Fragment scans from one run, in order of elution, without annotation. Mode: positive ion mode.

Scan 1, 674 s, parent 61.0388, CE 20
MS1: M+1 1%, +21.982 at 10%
{44.1924, 1.000}

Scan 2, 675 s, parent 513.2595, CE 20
{57.0686, 0.480}|{107.0837, 0.312}|{133.1017, 0.488}|{173.1284, 0.224}|{204.1080, 0.224}|{205.1132, 0.280}
{217.0262, 0.320}|{225.1476, 0.224}|{240.0703, 0.264}|{259.2382, 0.304}|{261.0308, 0.392}|{272.2921, 0.376}
{285.2528, 0.312}|{309.1751, 0.328}|{337.0926, 0.280}|{337.2292, 1.000}|{338.2330, 0.536}|{513.2645, 0.528}

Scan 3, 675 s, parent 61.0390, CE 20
{41.9481, 1.000}

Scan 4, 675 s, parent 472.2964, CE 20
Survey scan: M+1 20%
{67.0530, 0.437}|{93.0778, 0.228}|{107.0821, 0.234}|{149.1333, 0.245}|{163.1453, 0.293}|{175.1093, 0.281}
{185.1166, 0.168}|{193.1006, 0.180}|{199.0198, 0.192}|{295.1749, 0.168}|{319.1853, 0.270}|{343.1877, 0.240}
{346.2399, 0.192}|{368.8261, 0.162}|{408.2091, 0.180}|{437.2424, 0.174}|{455.2597, 0.222}|{472.2928, 1.000}

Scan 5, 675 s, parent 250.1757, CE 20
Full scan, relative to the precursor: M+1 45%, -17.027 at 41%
{44.9891, 0.623}|{55.0170, 1.000}|{67.0538, 0.924}|{98.8603, 0.170}|{135.9784, 0.717}|{175.0652, 0.170}
{219.8770, 0.170}|{236.8225, 0.170}

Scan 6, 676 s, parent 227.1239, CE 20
{41.0382, 0.565}|{43.0167, 0.533}|{43.0528, 0.598}|{45.0331, 0.554}|{55.0545, 1.000}|{57.4839, 0.098}
{57.8778, 0.098}|{61.6414, 0.098}|{61.6587, 0.098}|{73.8514, 0.098}|{76.4208, 0.098}|{83.0850, 0.620}
{95.0857, 0.891}|{116.8352, 0.098}|{126.7265, 0.098}|{153.0519, 0.402}|{154.3573, 0.196}|{185.0954, 0.109}

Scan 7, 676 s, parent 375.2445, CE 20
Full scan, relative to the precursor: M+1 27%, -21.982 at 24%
{43.9837, 0.022}|{61.0467, 0.126}|{81.0322, 0.104}|{81.0692, 0.119}|{140.0353, 0.061}|{145.0105, 0.124}
{161.0699, 0.083}|{162.0205, 0.092}|{164.0679, 0.022}|{165.0919, 0.070}|{186.8401, 0.022}|{189.1248, 0.095}
{252.0909, 0.109}|{259.1652, 0.080}|{278.9482, 0.022}|{343.9771, 0.090}|{367.7206, 0.063}|{375.2453, 1.000}

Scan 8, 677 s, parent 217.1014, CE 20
{55.0520, 1.000}|{80.1137, 0.164}|{119.0835, 0.854}|{121.0244, 0.636}|{141.0695, 0.291}|{157.0613, 0.818}
{207.8025, 0.164}

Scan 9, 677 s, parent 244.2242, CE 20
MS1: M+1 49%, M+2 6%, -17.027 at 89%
{43.0540, 0.505}|{44.0493, 0.438}|{44.0575, 0.495}|{57.0699, 1.000}|{76.0378, 0.438}|{159.0699, 0.476}
{189.1247, 0.314}|{244.2254, 0.448}

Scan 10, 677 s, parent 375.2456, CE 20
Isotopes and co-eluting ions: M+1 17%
{129.0603, 0.186}|{174.0062, 0.032}|{203.0024, 0.139}|{249.1098, 0.089}|{259.1871, 0.157}|{273.0995, 0.136}
{290.8699, 0.032}|{297.1197, 0.157}|{304.9813, 0.032}|{309.3667, 0.032}|{320.2254, 0.104}|{333.1638, 0.118}
{349.0979, 0.114}|{371.2820, 0.032}|{373.0527, 0.032}|{375.2451, 1.000}

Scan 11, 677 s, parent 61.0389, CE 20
{42.3071, 1.000}

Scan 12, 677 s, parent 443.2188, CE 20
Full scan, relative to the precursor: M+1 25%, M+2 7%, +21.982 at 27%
{62.9814, 0.295}|{128.9839, 0.195}|{135.1129, 0.235}|{213.1220, 0.315}|{217.1582, 0.181}|{227.1260, 0.349}
{236.0229, 0.181}|{267.1876, 1.000}|{268.1943, 0.269}|{273.1560, 0.463}|{300.3651, 0.168}|{315.1746, 0.322}
{316.1964, 0.302}|{319.9442, 0.208}|{323.1770, 0.329}|{418.2381, 0.161}|{425.1893, 0.181}|{443.2245, 0.215}

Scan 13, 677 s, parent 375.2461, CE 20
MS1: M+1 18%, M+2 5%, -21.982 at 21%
{71.0849, 0.130}|{84.0118, 0.019}|{126.9531, 0.019}|{178.0768, 0.073}|{182.8059, 0.019}|{206.8791, 0.019}
{265.0891, 0.068}|{279.1374, 0.070}|{315.1685, 0.045}|{319.2271, 0.070}|{340.9351, 0.019}|{375.2457, 1.000}

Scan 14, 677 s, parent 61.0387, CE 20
{47.8793, 1.000}

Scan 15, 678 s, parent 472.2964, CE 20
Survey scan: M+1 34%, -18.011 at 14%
{45.0324, 0.655}|{121.0982, 0.409}|{125.0005, 0.355}|{142.9369, 0.373}|{151.0686, 0.355}|{189.1593, 0.300}
{191.0337, 0.300}|{248.0673, 0.336}|{275.0424, 0.500}|{279.2270, 0.309}|{280.2224, 0.364}|{295.1779, 0.282}
{347.0972, 0.309}|{352.1589, 0.309}|{388.9844, 0.327}|{437.1959, 0.327}|{454.1816, 0.264}|{472.2954, 1.000}

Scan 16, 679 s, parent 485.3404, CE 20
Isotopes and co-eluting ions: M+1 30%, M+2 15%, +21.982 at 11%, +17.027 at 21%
{45.0323, 1.000}|{61.0385, 0.362}|{79.0593, 0.049}|{133.0818, 0.292}|{199.0182, 0.151}|{204.8922, 0.086}
{247.2083, 0.184}|{291.1548, 0.205}|{291.2280, 0.535}|{292.1053, 0.313}|{292.2303, 0.173}|{309.1984, 0.205}
{311.1622, 0.362}|{311.2148, 0.362}|{324.1170, 0.076}|{359.2012, 0.384}|{360.2090, 0.200}|{421.1805, 0.103}

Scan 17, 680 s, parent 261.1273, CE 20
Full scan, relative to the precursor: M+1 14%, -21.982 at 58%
{73.0269, 1.000}|{117.1207, 0.177}|{121.0983, 0.588}|{130.1249, 0.177}|{144.9532, 0.353}|{149.9660, 0.177}
{178.1628, 0.941}|{205.1559, 0.451}|{257.0310, 0.177}

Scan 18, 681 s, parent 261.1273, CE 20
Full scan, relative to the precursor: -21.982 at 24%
{40.9041, 0.170}|{55.0558, 0.283}|{67.0540, 0.170}|{74.9877, 0.170}|{77.0818, 0.170}|{83.0493, 1.000}
{102.9460, 0.623}|{131.0684, 0.377}|{141.0338, 0.170}|{165.0884, 0.868}|{188.1049, 0.434}|{240.2988, 0.170}
{261.1252, 0.962}

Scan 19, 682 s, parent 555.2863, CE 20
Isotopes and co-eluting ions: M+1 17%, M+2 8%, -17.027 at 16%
{61.0390, 1.000}|{71.0832, 0.243}|{81.0675, 0.168}|{95.0841, 0.234}|{133.0959, 0.165}|{174.9672, 0.112}
{178.0930, 0.106}|{184.0701, 0.131}|{202.1651, 0.118}|{229.1574, 0.131}|{256.2121, 0.146}|{285.2507, 0.106}
{285.2975, 0.125}|{287.1576, 0.131}|{301.2111, 0.196}|{319.2215, 0.377}|{326.2129, 0.109}|{359.1029, 0.134}

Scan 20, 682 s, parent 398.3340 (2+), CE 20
{43.0542, 0.530}|{45.0333, 1.000}|{45.0404, 0.285}|{46.0358, 0.260}|{61.0396, 0.370}|{71.0859, 0.195}
{89.0578, 0.185}|{107.0659, 0.230}|{117.0696, 0.230}|{147.1156, 0.215}|{184.0699, 0.185}|{211.1513, 0.280}
{227.0854, 0.275}|{272.1538, 0.210}|{322.1992, 0.235}|{331.3313, 0.200}|{363.2307, 0.195}|{478.3228, 0.310}

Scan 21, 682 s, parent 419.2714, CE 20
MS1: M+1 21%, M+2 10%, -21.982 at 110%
{46.8990, 0.024}|{74.0217, 0.024}|{76.9604, 0.024}|{122.9698, 0.096}|{139.0009, 0.080}|{166.8497, 0.024}
{180.0981, 0.072}|{217.0655, 0.091}|{225.1849, 0.110}|{229.2029, 0.024}|{242.1190, 0.102}|{242.8701, 0.038}
{277.9411, 0.024}|{296.1090, 0.056}|{341.1009, 0.107}|{355.9372, 0.094}|{383.2150, 0.110}|{419.2706, 1.000}

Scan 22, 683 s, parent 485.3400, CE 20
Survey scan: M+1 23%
{71.0823, 1.000}|{89.0570, 0.612}|{133.0858, 0.500}|{135.0000, 0.725}|{147.1135, 0.500}|{160.9765, 0.462}
{177.0565, 0.425}|{184.0685, 0.513}|{205.1104, 0.612}|{209.1096, 0.850}|{247.2035, 0.475}|{257.2178, 0.663}
{315.1740, 0.712}|{359.1985, 0.700}|{360.2031, 0.562}|{375.2445, 0.475}|{435.3018, 0.650}|{442.3222, 0.438}

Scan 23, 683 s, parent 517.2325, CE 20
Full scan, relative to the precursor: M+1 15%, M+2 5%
{55.0529, 0.097}|{117.1105, 0.118}|{121.0725, 0.097}|{135.9915, 0.097}|{154.1133, 0.097}|{196.0508, 0.484}
{199.0203, 1.000}|{200.0210, 0.290}|{265.1729, 0.495}|{280.1015, 0.527}|{341.0237, 0.118}|{341.2096, 0.720}
{342.2102, 0.247}|{354.0402, 0.183}|{355.6771, 0.097}|{448.2886, 0.419}|{462.1713, 0.097}|{486.2171, 0.312}

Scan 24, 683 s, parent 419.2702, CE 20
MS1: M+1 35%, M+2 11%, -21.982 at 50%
{58.0642, 0.200}|{136.0480, 0.196}|{155.0056, 0.255}|{164.9201, 0.157}|{171.0421, 0.106}|{178.9751, 0.173}
{184.0699, 0.173}|{242.1567, 0.149}|{250.1381, 0.133}|{267.2627, 0.200}|{268.0319, 0.200}|{305.9118, 0.090}
{316.1067, 0.145}|{360.1760, 0.129}|{365.1895, 0.086}|{401.1508, 0.102}|{417.1971, 0.106}|{419.2712, 1.000}

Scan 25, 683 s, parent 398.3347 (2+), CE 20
{43.0547, 0.863}|{45.0328, 1.000}|{61.0392, 0.421}|{69.0755, 0.589}|{82.0651, 0.400}|{104.0572, 0.642}
{149.0208, 0.400}|{159.1115, 0.368}|{163.0121, 0.516}|{164.9766, 0.589}|{172.9916, 0.495}|{184.0693, 0.821}
{184.0977, 0.558}|{193.0982, 0.432}|{203.1753, 0.505}|{262.2513, 0.400}|{264.2650, 0.347}|{610.5868, 0.442}

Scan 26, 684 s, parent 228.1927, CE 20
{41.0375, 1.000}|{43.0536, 0.350}|{45.0331, 0.486}|{47.5904, 0.064}|{55.0540, 0.800}|{65.0396, 0.257}
{66.9315, 0.214}|{68.5996, 0.064}|{68.9450, 0.064}|{71.0861, 0.464}|{85.0624, 0.414}|{93.0669, 0.300}
{97.0621, 0.529}|{118.6258, 0.064}|{121.1798, 0.064}|{122.0670, 0.414}|{154.0739, 0.329}|{212.1445, 0.150}

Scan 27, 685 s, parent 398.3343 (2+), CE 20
{45.0324, 1.000}|{55.0147, 0.703}|{55.0532, 0.748}|{56.0483, 0.469}|{57.0686, 0.243}|{73.0288, 0.378}
{97.0623, 0.306}|{119.0901, 0.324}|{149.1298, 0.459}|{164.1046, 0.279}|{184.0706, 0.721}|{248.2057, 0.342}
{264.2658, 0.423}|{283.2272, 0.396}|{286.0009, 0.369}|{289.1200, 0.252}|{309.0759, 0.288}|{331.1215, 0.225}

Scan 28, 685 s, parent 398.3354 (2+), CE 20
{42.0334, 0.235}|{43.0534, 0.209}|{45.0332, 0.415}|{56.0483, 0.171}|{60.0796, 0.209}|{62.0358, 0.231}
{71.0859, 0.256}|{89.0570, 0.175}|{124.9965, 0.222}|{141.0192, 0.179}|{155.0864, 0.346}|{179.0829, 0.167}
{184.0708, 1.000}|{205.1224, 0.162}|{210.2180, 0.201}|{211.0964, 0.192}|{319.1867, 0.167}|{339.0484, 0.179}

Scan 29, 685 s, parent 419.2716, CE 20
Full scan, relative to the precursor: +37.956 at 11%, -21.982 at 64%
{40.9602, 0.171}|{111.0429, 0.251}|{155.0084, 0.471}|{170.9124, 0.219}|{180.0985, 0.182}|{183.0776, 0.208}
{218.8899, 0.048}|{224.2093, 0.160}|{250.9897, 0.155}|{280.0231, 0.203}|{292.0213, 0.139}|{295.1531, 0.225}
{299.1950, 0.134}|{311.2851, 0.150}|{359.1116, 0.187}|{371.7603, 0.315}|{401.2265, 0.144}|{419.2708, 1.000}

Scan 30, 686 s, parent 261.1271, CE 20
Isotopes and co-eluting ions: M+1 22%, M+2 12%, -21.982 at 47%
{107.0839, 0.383}|{117.0693, 0.583}|{131.9782, 0.150}|{160.9723, 0.867}|{173.0932, 0.667}|{191.0181, 0.767}
{191.1052, 0.633}|{227.8866, 0.150}|{245.0192, 0.150}|{245.9648, 0.150}|{261.1280, 1.000}

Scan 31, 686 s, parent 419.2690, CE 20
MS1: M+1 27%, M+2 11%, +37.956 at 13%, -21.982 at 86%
{84.8726, 0.038}|{149.0804, 0.150}|{155.0067, 0.200}|{156.0120, 0.238}|{164.9929, 0.137}|{186.0176, 0.096}
{199.0170, 0.267}|{216.1448, 0.112}|{227.1395, 0.150}|{229.9774, 0.196}|{237.0525, 0.137}|{246.9967, 0.175}
{257.9999, 0.308}|{295.1394, 0.112}|{341.0983, 0.083}|{341.2543, 0.158}|{409.3238, 0.175}|{419.2711, 1.000}

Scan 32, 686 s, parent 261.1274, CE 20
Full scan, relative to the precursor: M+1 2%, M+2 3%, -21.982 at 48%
{104.1134, 0.117}|{181.1201, 0.714}|{189.0221, 0.649}|{201.0833, 0.117}|{205.0136, 0.597}|{216.0299, 0.597}
{230.0556, 0.117}|{241.0374, 0.493}|{244.1196, 0.117}|{261.1282, 1.000}

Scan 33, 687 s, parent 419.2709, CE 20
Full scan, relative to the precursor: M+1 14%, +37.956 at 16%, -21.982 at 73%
{43.9066, 0.033}|{52.9532, 0.033}|{55.9522, 0.033}|{60.0099, 0.033}|{61.0394, 0.144}|{62.0578, 0.111}
{67.0531, 0.122}|{83.0877, 0.182}|{127.0367, 0.148}|{134.0942, 0.119}|{188.0450, 0.185}|{217.0234, 0.048}
{265.2423, 0.263}|{283.2066, 0.067}|{301.1940, 0.196}|{339.0464, 0.096}|{341.0421, 0.148}|{419.2728, 1.000}

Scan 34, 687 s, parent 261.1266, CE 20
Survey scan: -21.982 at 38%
{55.0518, 0.222}|{90.0533, 0.444}|{130.9762, 1.000}|{167.9460, 0.734}|{194.9156, 0.444}|{261.1287, 0.822}

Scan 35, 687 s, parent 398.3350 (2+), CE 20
{43.0175, 0.862}|{43.0540, 1.000}|{45.0331, 0.950}|{57.0697, 0.375}|{71.0854, 0.575}|{73.0285, 0.337}
{93.0688, 0.281}|{121.0617, 0.344}|{124.9987, 0.294}|{137.1305, 0.200}|{177.1241, 0.344}|{184.0715, 0.325}
{195.9452, 0.194}|{203.1754, 0.219}|{221.1864, 0.306}|{264.2627, 0.306}|{266.1904, 0.188}|{366.3688, 0.206}

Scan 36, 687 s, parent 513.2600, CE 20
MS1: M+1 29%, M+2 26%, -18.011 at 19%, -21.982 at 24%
{125.9354, 0.229}|{161.0941, 0.290}|{165.0878, 0.240}|{173.1279, 0.251}|{248.0748, 0.290}|{255.2078, 0.350}
{270.9707, 0.219}|{273.2138, 0.109}|{315.1746, 0.169}|{335.1470, 0.153}|{337.1523, 0.120}|{337.1783, 0.219}
{337.2306, 1.000}|{338.2344, 0.366}|{392.1432, 0.158}|{454.2908, 0.126}|{473.1043, 0.180}|{513.2650, 0.158}

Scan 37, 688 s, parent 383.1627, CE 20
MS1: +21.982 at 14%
{43.0537, 1.000}|{61.0383, 0.722}|{82.8947, 0.114}|{161.9710, 0.418}|{166.8477, 0.114}|{173.9769, 0.215}
{181.0105, 0.506}|{184.0680, 0.456}|{199.1889, 0.114}|{206.1243, 0.532}|{213.1244, 0.430}|{213.1451, 0.418}
{220.8312, 0.114}|{233.8905, 0.114}|{263.0518, 0.215}|{264.2647, 0.329}|{278.1793, 0.481}|{305.0968, 0.291}

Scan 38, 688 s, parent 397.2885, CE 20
{43.0542, 0.198}|{44.0577, 0.310}|{45.0332, 1.000}|{55.0704, 0.177}|{57.0688, 0.690}|{71.0839, 0.300}
{122.0322, 0.241}|{123.1131, 0.059}|{128.0591, 0.246}|{164.3676, 0.118}|{203.1747, 0.241}|{211.5825, 0.246}
{228.1781, 0.193}|{253.1970, 0.208}|{262.2458, 0.225}|{271.1501, 0.631}|{319.1853, 0.246}|{379.0508, 0.364}

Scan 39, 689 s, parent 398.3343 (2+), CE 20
{43.0166, 0.324}|{45.0328, 0.521}|{57.0692, 1.000}|{58.0727, 0.169}|{71.0848, 0.249}|{107.0852, 0.249}
{121.1102, 0.174}|{184.0722, 0.347}|{191.1764, 0.174}|{193.1183, 0.160}|{227.1251, 0.150}|{255.1076, 0.263}
{262.2485, 0.253}|{264.2624, 0.225}|{271.9502, 0.235}|{291.2324, 0.150}|{339.1898, 0.141}|{478.3153, 0.169}

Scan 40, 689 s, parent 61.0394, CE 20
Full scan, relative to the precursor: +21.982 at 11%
{42.2724, 1.000}|{49.6595, 1.000}|{52.6084, 1.000}

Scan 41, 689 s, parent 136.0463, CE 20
{61.1513, 1.000}|{61.5008, 1.000}|{73.8596, 1.000}|{86.3369, 1.000}|{110.2044, 1.000}|{110.2968, 1.000}

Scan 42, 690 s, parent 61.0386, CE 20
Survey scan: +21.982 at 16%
{44.8826, 1.000}|{48.2203, 1.000}

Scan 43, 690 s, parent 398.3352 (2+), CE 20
{41.0378, 0.314}|{43.0536, 1.000}|{45.0327, 0.526}|{46.0644, 0.269}|{57.0693, 0.461}|{60.0429, 0.340}
{69.0693, 0.295}|{71.0888, 0.256}|{73.0283, 0.314}|{86.0946, 0.282}|{89.0646, 0.372}|{184.0747, 0.276}
{185.0783, 0.237}|{199.0952, 0.218}|{264.2627, 0.224}|{265.1732, 0.256}|{340.3495, 0.289}|{400.1761, 0.237}

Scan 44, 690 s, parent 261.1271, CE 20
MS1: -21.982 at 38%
{47.0477, 0.125}|{55.9344, 0.458}|{86.1136, 0.125}|{106.0833, 0.250}|{118.8656, 0.125}|{131.0477, 0.403}
{132.8735, 0.125}|{154.9616, 0.361}|{159.9667, 0.681}|{203.9014, 0.125}|{231.1343, 1.000}|{231.2826, 0.125}
{261.1288, 0.556}

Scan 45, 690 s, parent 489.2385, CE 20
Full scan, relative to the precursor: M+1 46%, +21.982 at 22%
{61.0373, 0.540}|{109.0997, 0.857}|{121.0638, 0.698}|{147.1173, 1.000}|{148.1123, 0.984}|{157.0970, 0.984}
{184.0708, 0.587}|{189.1249, 0.857}|{225.1032, 0.508}|{239.1767, 0.841}|{250.1885, 0.619}|{261.9476, 0.524}
{279.2285, 0.571}|{314.7779, 0.540}|{331.2171, 0.587}|{337.1989, 0.635}|{419.2313, 0.508}|{489.2427, 0.571}

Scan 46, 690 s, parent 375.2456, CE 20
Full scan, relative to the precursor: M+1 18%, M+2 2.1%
{43.0174, 0.123}|{53.0370, 0.139}|{60.0769, 0.023}|{129.1028, 0.129}|{131.0496, 0.146}|{145.0981, 0.023}
{159.9071, 0.023}|{165.0892, 0.167}|{170.8646, 0.121}|{173.0786, 0.023}|{190.0759, 0.126}|{193.1183, 0.075}
{199.0933, 0.075}|{235.0241, 0.136}|{283.2014, 0.085}|{348.0904, 0.054}|{357.1072, 0.067}|{375.2439, 1.000}

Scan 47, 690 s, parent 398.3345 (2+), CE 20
{41.0381, 0.377}|{43.0545, 0.369}|{43.0574, 0.446}|{45.0335, 1.000}|{98.9822, 0.569}|{106.9435, 0.331}
{122.0659, 0.292}|{123.0414, 0.354}|{124.9954, 0.277}|{127.1480, 0.400}|{147.0775, 0.415}|{184.0705, 0.331}
{207.1353, 0.362}|{223.2061, 0.346}|{254.1985, 0.323}|{264.2659, 0.669}|{339.2129, 0.292}|{478.2883, 0.300}

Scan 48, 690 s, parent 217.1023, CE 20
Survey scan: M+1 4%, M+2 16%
{52.9372, 0.214}|{56.9416, 1.000}|{57.0713, 0.881}|{57.0812, 0.238}|{67.0836, 0.214}|{88.0703, 0.214}
{167.1747, 0.214}|{172.2030, 0.214}|{199.1822, 0.214}

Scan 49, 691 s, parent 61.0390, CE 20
{44.4666, 1.000}

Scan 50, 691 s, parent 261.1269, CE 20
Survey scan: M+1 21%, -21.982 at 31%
{78.0271, 0.076}|{78.1007, 0.076}|{78.9140, 0.076}|{123.0770, 0.246}|{161.1856, 0.076}|{169.1476, 0.076}
{178.9964, 0.424}|{230.9523, 0.331}|{249.7581, 0.076}|{261.1290, 1.000}

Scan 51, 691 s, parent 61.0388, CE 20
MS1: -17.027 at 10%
{48.0829, 1.000}|{52.4352, 1.000}|{57.2767, 1.000}

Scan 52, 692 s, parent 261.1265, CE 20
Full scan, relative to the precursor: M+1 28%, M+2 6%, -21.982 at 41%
{42.0418, 0.230}|{67.9333, 0.297}|{85.0088, 0.424}|{135.9404, 0.297}|{204.1887, 0.055}|{221.1466, 0.055}
{238.9947, 0.055}|{261.1260, 1.000}

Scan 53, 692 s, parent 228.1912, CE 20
{41.0381, 1.000}|{46.0624, 0.660}|{48.8917, 0.090}|{49.5267, 0.090}|{55.0531, 0.420}|{63.7997, 0.090}
{67.0529, 0.500}|{75.2928, 0.090}|{81.0676, 0.560}|{105.0326, 0.420}|{105.0685, 0.500}|{120.5491, 0.090}
{121.4048, 0.090}|{121.9041, 0.090}|{129.0689, 0.370}|{133.1000, 0.470}|{162.9682, 0.350}|{180.0807, 0.200}

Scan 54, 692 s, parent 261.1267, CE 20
{50.4066, 0.145}|{55.6485, 0.387}|{57.0697, 0.758}|{62.1236, 0.145}|{63.4212, 0.145}|{87.3490, 0.145}
{88.5843, 0.145}|{100.8833, 0.145}|{105.4004, 0.145}|{123.3085, 0.145}|{127.1090, 0.145}|{137.0934, 0.709}
{146.6138, 0.194}|{153.9529, 0.355}|{188.1512, 0.532}|{204.1074, 1.000}|{213.9580, 0.903}|{261.1269, 0.323}

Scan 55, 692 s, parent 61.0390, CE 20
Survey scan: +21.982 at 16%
{44.2258, 1.000}|{57.4291, 1.000}

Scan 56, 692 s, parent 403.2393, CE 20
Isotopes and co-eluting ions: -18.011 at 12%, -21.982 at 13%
{49.9080, 0.074}|{57.0318, 0.353}|{57.0726, 0.418}|{62.9816, 0.467}|{66.0908, 0.164}|{67.0515, 0.098}
{70.8820, 0.074}|{102.0581, 0.074}|{118.9770, 0.074}|{146.0935, 0.353}|{151.9739, 0.320}|{156.9573, 0.238}
{184.0699, 0.672}|{201.9444, 0.156}|{213.9836, 0.271}|{269.1755, 0.451}|{313.1577, 0.394}|{403.2383, 1.000}

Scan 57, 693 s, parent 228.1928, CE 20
{41.2668, 0.058}|{41.8748, 0.058}|{43.0523, 0.353}|{44.0127, 0.365}|{44.5588, 0.058}|{45.0331, 0.603}
{50.0597, 0.083}|{53.0374, 1.000}|{55.0529, 0.333}|{58.8914, 0.058}|{67.0554, 0.391}|{69.5872, 0.058}
{79.0502, 0.077}|{82.0714, 0.212}|{83.0863, 0.289}|{124.1153, 0.083}|{142.1575, 0.224}|{175.1478, 0.192}

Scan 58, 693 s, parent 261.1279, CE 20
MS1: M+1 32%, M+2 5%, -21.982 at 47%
{58.0714, 0.446}|{67.0526, 0.413}|{72.9465, 0.264}|{100.8833, 0.074}|{121.0414, 0.074}|{166.0062, 0.074}
{167.0868, 0.413}|{167.9437, 0.281}|{179.9231, 0.074}|{183.0381, 0.430}|{256.7892, 0.074}|{261.1272, 1.000}

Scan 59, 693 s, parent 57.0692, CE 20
{45.6418, 1.000}

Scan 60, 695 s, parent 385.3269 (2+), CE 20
{41.6148, 0.115}|{53.3405, 0.115}|{55.9804, 0.115}|{56.0945, 0.115}|{57.0674, 1.000}|{59.7776, 0.115}
{60.0803, 0.680}|{68.1810, 0.115}|{70.5160, 0.115}|{79.1264, 0.115}|{85.4789, 0.115}|{159.0263, 0.410}
{184.0710, 0.846}|{252.1782, 0.756}|{264.2624, 0.551}|{283.1295, 0.282}|{323.1480, 0.500}|{324.1213, 0.436}

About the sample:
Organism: Homo sapiens
Acquired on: Bruker TIMS tof MS
Study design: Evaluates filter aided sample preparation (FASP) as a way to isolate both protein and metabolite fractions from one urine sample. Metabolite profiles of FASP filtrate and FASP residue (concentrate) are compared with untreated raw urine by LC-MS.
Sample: extract: FASP filtrate; material: urine; sample source: Urine; chromatography: Reversed phase; Bruker Intensity Solo 1.8 C18-2 (2.1 × 100 mm 1.8 μm 90 Å)
Project: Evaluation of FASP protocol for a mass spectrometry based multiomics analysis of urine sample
